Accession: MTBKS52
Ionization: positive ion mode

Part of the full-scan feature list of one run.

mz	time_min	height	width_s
644.620	14.92	8.1e0	3
195.989	14.92	5.6e0	6
635.630	14.92	5.1e0	3
285.912	14.93	1.3e1	3
562.563	14.93	1.3e1	4
124.964	14.93	1.1e1	6
715.194	14.93	1.0e1	5
621.638	14.93	9.1e0	6
145.961	14.94	3.8e1	6
286.915	14.94	2.7e1	4
117.961	14.95	2.3e1	7
512.521	14.95	1.6e1	9
590.559	14.95	1.3e1	4
928.234	14.95	8.1e0	5
154.996	14.96	1.3e1	3
153.964	14.96	1.0e1	3
286.909	14.97	3.1e1	12
534.512	14.97	1.8e1	6
302.897	14.97	1.5e1	4
178.988	14.97	1.4e1	7
507.283	14.97	1.3e1	5
632.613	14.97	1.2e1	6
167.991	14.97	1.1e1	6
113.521	14.97	1.0e1	5
101.506	14.98	1.9e1	3
496.482	14.98	1.4e1	6
125.974	14.98	1.2e1	11
213.894	14.98	9.1e0	7
187.984	14.98	8.1e0	4
555.569	14.98	5.1e0	4
160.981	14.98	1.0e1	5
180.969	14.98	8.1e0	5
183.961	14.99	1.3e1	3
579.202	14.99	4.1e0	4
246.883	15.00	1.6e1	5
577.549	15.00	6.1e0	3
156.992	15.01	2.4e1	8
564.562	15.01	1.4e1	5
224.989	15.01	1.3e1	5
564.537	15.02	1.6e1	6
102.129	15.02	1.5e1	13
109.022	15.02	7.1e0	3
161.975	15.02	6.1e0	5
508.496	15.03	2.5e1	9
552.566	15.03	1.7e1	7
596.611	15.03	1.4e1	2
715.181	15.03	7.1e0	7
146.981	15.04	2.3e1	8
522.508	15.04	2.2e1	4
537.198	15.04	9.1e0	7
547.493	15.04	7.9e0	4
563.538	15.04	6.1e0	5
146.985	15.05	2.1e1	5
554.579	15.05	1.6e1	5
111.282	15.05	1.2e1	19
544.728	15.05	4.1e0	5
927.277	15.06	6.1e0	4
302.902	15.07	2.0e1	5
126.963	15.07	6.1e0	6
510.504	15.08	2.1e1	3
242.891	15.08	1.0e1	3
313.280	15.09	2.8e1	5
465.269	15.09	2.0e1	3
506.482	15.09	1.5e1	4
341.936	15.09	7.1e0	6
156.994	15.09	2.6e1	9
504.456	15.09	9.1e0	5
114.017	15.10	2.6e1	19
109.519	15.10	1.3e1	5
592.597	15.11	1.8e1	6
124.974	15.11	1.5e1	5
256.921	15.12	3.3e1	4
102.127	15.12	1.4e1	3
172.984	15.12	8.3e0	4
282.910	15.13	1.8e1	4
574.534	15.13	1.3e1	9
389.828	15.13	1.1e1	3
533.508	15.13	8.2e0	4
112.320	15.13	7.1e0	5
109.019	15.13	7.0e0	5
128.953	15.14	1.2e1	7
626.595	15.14	7.3e0	5
261.901	15.14	6.1e0	4
105.960	15.14	5.1e0	3
113.520	15.14	1.6e1	7
111.691	15.14	8.0e0	4
131.533	15.14	6.1e0	12
313.914	15.15	2.9e1	4
578.567	15.15	1.6e1	4
101.968	15.15	1.4e1	5
102.507	15.15	1.4e1	4
158.969	15.16	2.4e1	3
224.993	15.16	1.8e1	9
402.834	15.16	1.3e1	6
102.510	15.16	1.1e1	6
187.988	15.16	1.1e1	7
239.892	15.16	8.1e0	3
119.960	15.16	6.1e0	4
167.991	15.17	2.0e1	14
511.512	15.17	1.0e1	4
